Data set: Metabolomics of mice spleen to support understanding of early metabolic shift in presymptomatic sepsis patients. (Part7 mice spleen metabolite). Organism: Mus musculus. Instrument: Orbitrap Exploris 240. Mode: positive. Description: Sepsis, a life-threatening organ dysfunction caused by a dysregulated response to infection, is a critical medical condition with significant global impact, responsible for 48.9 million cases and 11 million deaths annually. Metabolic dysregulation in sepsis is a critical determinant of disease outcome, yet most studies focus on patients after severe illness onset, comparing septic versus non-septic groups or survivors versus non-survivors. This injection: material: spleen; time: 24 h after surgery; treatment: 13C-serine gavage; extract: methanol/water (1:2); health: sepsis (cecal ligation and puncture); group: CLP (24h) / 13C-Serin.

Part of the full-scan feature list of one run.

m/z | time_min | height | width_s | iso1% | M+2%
211.105 | 5.85 | 7.2e5 | 3 | - | -
308.158 | 5.85 | 7.1e5 | 5 | - | -
468.275 | 5.85 | 6.7e5 | 4 | 49 | -
861.431 | 5.85 | 6.1e5 | 3 | 47 | -
802.662 | 5.85 | 5.8e5 | 3 | - | -
782.653 | 5.85 | 5.5e5 | 3 | - | -
398.228 | 5.85 | 4.4e5 | 3 | - | -
171.113 | 5.85 | 4.4e5 | 3 | - | -
345.213 | 5.85 | 3.9e5 | 3 | - | -
466.236 | 5.85 | 3.3e5 | 3 | - | -
247.129 | 5.86 | 2.2e6 | 3 | - | -
425.239 | 5.86 | 1.4e6 | 3 | - | -
245.090 | 5.86 | 9.5e5 | 3 | - | -
595.344 | 5.86 | 8.6e5 | 2 | - | -
391.255 | 5.86 | 7.6e5 | 3 | - | -
802.863 | 5.86 | 6.5e5 | 3 | - | -
104.071 | 5.86 | 5.3e5 | 3 | - | -
802.463 | 5.86 | 5.0e5 | 3 | - | -
300.155 | 5.86 | 4.4e5 | 3 | - | -
526.964 | 5.86 | 4.1e5 | 3 | 120 | -
803.063 | 5.86 | 3.9e5 | 3 | - | -
853.496 | 5.86 | 3.9e5 | 3 | - | -
616.341 | 5.86 | 3.7e5 | 3 | - | -
886.844 | 5.86 | 3.1e5 | 3 | 110 | -
853.831 | 5.86 | 2.9e5 | 3 | - | -
185.128 | 5.87 | 2.4e6 | 3 | - | -
661.321 | 5.87 | 2.1e6 | 3 | - | -
274.176 | 5.87 | 1.5e6 | 3 | - | -
303.064 | 5.87 | 1.0e6 | 3 | - | -
204.136 | 5.87 | 9.0e5 | 3 | - | -
241.095 | 5.87 | 8.8e5 | 3 | - | -
459.190 | 5.87 | 8.3e5 | 2 | - | -
401.287 | 5.87 | 7.2e5 | 3 | - | -
320.164 | 5.87 | 5.1e5 | 3 | - | -
373.244 | 5.87 | 4.5e5 | 3 | - | -
583.685 | 5.87 | 4.1e5 | 3 | 77 | -
217.118 | 5.87 | 2.9e5 | 3 | - | -
642.043 | 5.88 | 2.9e6 | 4 | 95 | -
531.774 | 5.88 | 7.2e5 | 3 | 41 | -
585.851 | 5.88 | 6.7e5 | 3 | 73 | -
502.298 | 5.88 | 4.3e5 | 3 | 27 | -
235.111 | 5.88 | 3.8e5 | 2 | - | -
255.131 | 5.89 | 2.3e6 | 3 | 9 | -
306.145 | 5.89 | 1.8e6 | 3 | - | -
384.772 | 5.89 | 1.7e6 | 3 | 49 | -
435.281 | 5.89 | 1.1e6 | 3 | - | -
290.171 | 5.89 | 8.5e5 | 3 | - | -
215.139 | 5.89 | 7.1e5 | 3 | - | -
502.257 | 5.89 | 6.4e5 | 3 | - | -
256.850 | 5.89 | 4.7e5 | 3 | - | -
300.217 | 5.89 | 3.8e5 | 3 | - | -
187.144 | 5.89 | 3.0e5 | 3 | - | -
424.699 | 5.90 | 2.9e6 | 3 | 42 | -
547.809 | 5.90 | 1.6e6 | 3 | 66 | -
381.211 | 5.90 | 1.1e6 | 3 | - | -
544.322 | 5.90 | 8.5e5 | 3 | 50 | -
326.169 | 5.90 | 3.7e5 | 5 | - | -
312.192 | 5.90 | 3.4e5 | 3 | - | -
628.688 | 5.90 | 2.9e5 | 3 | - | -
281.099 | 5.91 | 2.6e6 | 3 | 9 | -
792.048 | 5.91 | 1.5e6 | 3 | - | -
594.026 | 5.91 | 1.3e6 | 3 | 88 | -
792.249 | 5.91 | 1.3e6 | 3 | - | -
320.124 | 5.91 | 1.1e6 | 3 | - | -
792.449 | 5.91 | 1.0e6 | 3 | - | -
333.192 | 5.91 | 9.6e5 | 3 | 24 | -
730.386 | 5.91 | 9.5e5 | 3 | 133 | -
660.208 | 5.91 | 8.4e5 | 3 | 96 | -
393.213 | 5.91 | 7.1e5 | 3 | - | -
792.650 | 5.91 | 6.5e5 | 4 | - | -
734.743 | 5.91 | 5.5e5 | 3 | 128 | -
318.202 | 5.91 | 5.2e5 | 3 | - | -
660.043 | 5.91 | 4.6e5 | 3 | 182 | -
791.848 | 5.91 | 4.6e5 | 4 | 79 | -
550.116 | 5.91 | 3.8e5 | 3 | - | -
300.192 | 5.91 | 3.7e5 | 5 | - | -
331.198 | 5.91 | 3.6e5 | 3 | - | -
373.281 | 5.92 | 2.6e6 | 3 | 19 | -
253.128 | 5.92 | 6.9e5 | 3 | - | -
665.722 | 5.92 | 4.7e5 | 3 | 115 | -
439.224 | 5.94 | 3.1e6 | 3 | 48 | -
466.273 | 5.94 | 1.1e6 | 3 | 42 | -
304.187 | 5.94 | 9.0e5 | 5 | 17 | -
276.180 | 5.94 | 8.2e5 | 3 | - | -
481.743 | 5.94 | 4.0e5 | 3 | - | -
304.150 | 5.95 | 2.3e6 | 3 | 12 | -
476.248 | 5.95 | 1.8e6 | 3 | 55 | -
313.122 | 5.95 | 1.6e6 | 4 | 16 | -
261.090 | 5.95 | 1.5e6 | 3 | - | -
345.145 | 5.95 | 8.7e5 | 3 | - | -
159.102 | 5.95 | 3.1e5 | 3 | - | -
253.152 | 5.96 | 2.4e6 | 3 | 11 | -
518.355 | 5.96 | 1.3e6 | 3 | - | -
365.182 | 5.96 | 1.2e6 | 4 | 42 | -
310.174 | 5.96 | 1.1e6 | 3 | - | -
483.316 | 5.96 | 9.8e5 | 3 | - | -
213.160 | 5.96 | 6.2e5 | 8 | - | -
328.187 | 5.96 | 4.5e5 | 3 | - | -
246.091 | 5.96 | 4.1e5 | 3 | - | -
526.361 | 5.96 | 3.3e5 | 4 | - | -
588.357 | 5.96 | 3.2e5 | 3 | 90 | -
185.165 | 5.96 | 3.0e5 | 3 | - | -
729.356 | 5.96 | 2.9e5 | 4 | 54 | -
361.198 | 5.97 | 1.6e6 | 3 | - | -
199.144 | 5.97 | 1.2e6 | 3 | - | -
580.691 | 5.97 | 8.0e5 | 3 | 120 | -
442.747 | 5.97 | 6.8e5 | 4 | 61 | -
357.213 | 5.97 | 6.3e5 | 3 | - | -
666.361 | 5.97 | 4.8e5 | 3 | - | -
532.287 | 5.97 | 3.7e5 | 3 | - | -
623.370 | 5.97 | 3.6e5 | 5 | 68 | -
462.288 | 5.98 | 1.4e6 | 3 | 56 | -
334.161 | 5.98 | 1.1e6 | 3 | - | -
325.139 | 5.98 | 9.9e5 | 3 | - | -
463.531 | 5.98 | 9.8e5 | 3 | - | -
463.781 | 5.98 | 8.6e5 | 3 | 37 | -
433.302 | 5.98 | 6.9e5 | 5 | - | -
369.213 | 5.98 | 5.9e5 | 3 | - | -
926.054 | 5.98 | 5.6e5 | 2 | - | -
330.202 | 5.98 | 5.1e5 | 5 | - | -
692.371 | 5.98 | 5.0e5 | 3 | 73 | -
246.145 | 5.98 | 3.5e5 | 3 | - | -
669.360 | 5.98 | 3.1e5 | 2 | - | -
689.027 | 5.99 | 1.7e6 | 3 | 91 | -
678.382 | 5.99 | 1.4e6 | 3 | 112 | -
333.143 | 5.99 | 1.2e6 | 3 | 29 | -
670.320 | 5.99 | 1.2e6 | 3 | 70 | -
504.294 | 5.99 | 1.2e6 | 3 | - | -
283.126 | 5.99 | 1.2e6 | 3 | - | -
483.256 | 5.99 | 1.1e6 | 3 | - | -
71.485 | 5.99 | 1.1e6 | 2 | - | -
332.218 | 5.99 | 1.1e6 | 3 | - | -
654.351 | 5.99 | 1.0e6 | 3 | 71 | -
658.673 | 5.99 | 6.0e5 | 2 | - | -
447.215 | 5.99 | 5.6e5 | 3 | - | -
197.128 | 5.99 | 5.2e5 | 3 | - | -
441.198 | 5.99 | 4.9e5 | 3 | - | -
688.693 | 5.99 | 4.7e5 | 3 | - | -
665.280 | 5.99 | 4.3e5 | 3 | - | -
465.779 | 5.99 | 3.8e5 | 4 | - | -
458.333 | 5.99 | 3.5e5 | 3 | - | -
225.121 | 6.00 | 2.6e6 | 3 | - | -
362.164 | 6.00 | 1.7e6 | 3 | 42 | -
255.131 | 6.00 | 1.3e6 | 3 | - | -
215.139 | 6.00 | 1.0e6 | 3 | - | -
256.175 | 6.00 | 9.7e5 | 2 | - | -
120.065 | 6.00 | 7.4e5 | 3 | - | -
133.086 | 6.00 | 6.2e5 | 3 | - | -
458.746 | 6.00 | 5.4e5 | 2 | - | -
415.219 | 6.00 | 4.7e5 | 3 | - | -
405.680 | 6.00 | 4.6e5 | 3 | 33 | -
723.320 | 6.00 | 3.9e5 | 3 | - | -
204.136 | 6.00 | 3.1e5 | 3 | - | -
626.308 | 6.00 | 3.0e5 | 4 | - | -
646.715 | 6.01 | 1.1e6 | 3 | 98 | -
507.268 | 6.01 | 1.1e6 | 3 | 46 | -
274.212 | 6.01 | 8.6e5 | 3 | - | -
269.096 | 6.01 | 7.6e5 | 3 | - | -
359.229 | 6.01 | 4.0e5 | 6 | - | -
685.615 | 6.01 | 3.8e5 | 2 | - | -
358.214 | 6.01 | 3.5e5 | 3 | - | -
485.539 | 6.01 | 3.5e5 | 3 | - | -
219.134 | 6.02 | 2.6e6 | 3 | - | -
708.404 | 6.02 | 2.5e6 | 3 | 36 | 11
576.009 | 6.02 | 1.7e6 | 3 | 102 | -
269.111 | 6.02 | 1.6e6 | 3 | - | -
521.302 | 6.02 | 1.4e6 | 3 | 63 | -
521.553 | 6.02 | 1.1e6 | 3 | 35 | -
304.187 | 6.02 | 1.1e6 | 3 | - | -
201.123 | 6.02 | 1.1e6 | 3 | - | -
595.016 | 6.02 | 7.9e5 | 3 | 151 | -
877.441 | 6.02 | 6.0e5 | 3 | - | -
712.401 | 6.02 | 5.4e5 | 3 | 82 | -
616.666 | 6.02 | 4.6e5 | 3 | 86 | -
347.054 | 6.02 | 4.3e5 | 3 | - | -
712.147 | 6.02 | 4.3e5 | 3 | 126 | -
949.530 | 6.02 | 3.7e5 | 5 | - | -
351.243 | 6.02 | 3.1e5 | 7 | - | -
371.265 | 6.02 | 3.0e5 | 3 | - | -
949.863 | 6.02 | 2.9e5 | 3 | - | -
302.207 | 6.03 | 2.0e6 | 3 | - | -
334.140 | 6.03 | 1.0e6 | 3 | - | -
293.117 | 6.03 | 1.0e6 | 3 | - | -
345.213 | 6.03 | 9.3e5 | 3 | - | -
581.869 | 6.03 | 6.8e5 | 3 | 85 | -
744.087 | 6.03 | 6.7e5 | 3 | 134 | -
653.796 | 6.03 | 6.2e5 | 3 | 61 | -
324.189 | 6.03 | 5.0e5 | 3 | - | -
702.062 | 6.03 | 4.3e5 | 3 | 93 | -
187.108 | 6.03 | 3.3e5 | 6 | - | -
296.158 | 6.05 | 1.5e6 | 3 | - | -
310.140 | 6.05 | 1.4e6 | 3 | - | -
104.053 | 6.05 | 1.4e6 | 3 | - | -
677.328 | 6.05 | 6.6e5 | 3 | 64 | -
391.730 | 6.05 | 6.4e5 | 3 | - | -
373.244 | 6.05 | 5.4e5 | 3 | - | -
591.351 | 6.05 | 5.0e5 | 3 | - | -
251.137 | 6.05 | 4.6e5 | 15 | - | -
502.323 | 6.05 | 4.2e5 | 3 | - | -
488.320 | 6.05 | 4.0e5 | 3 | - | -
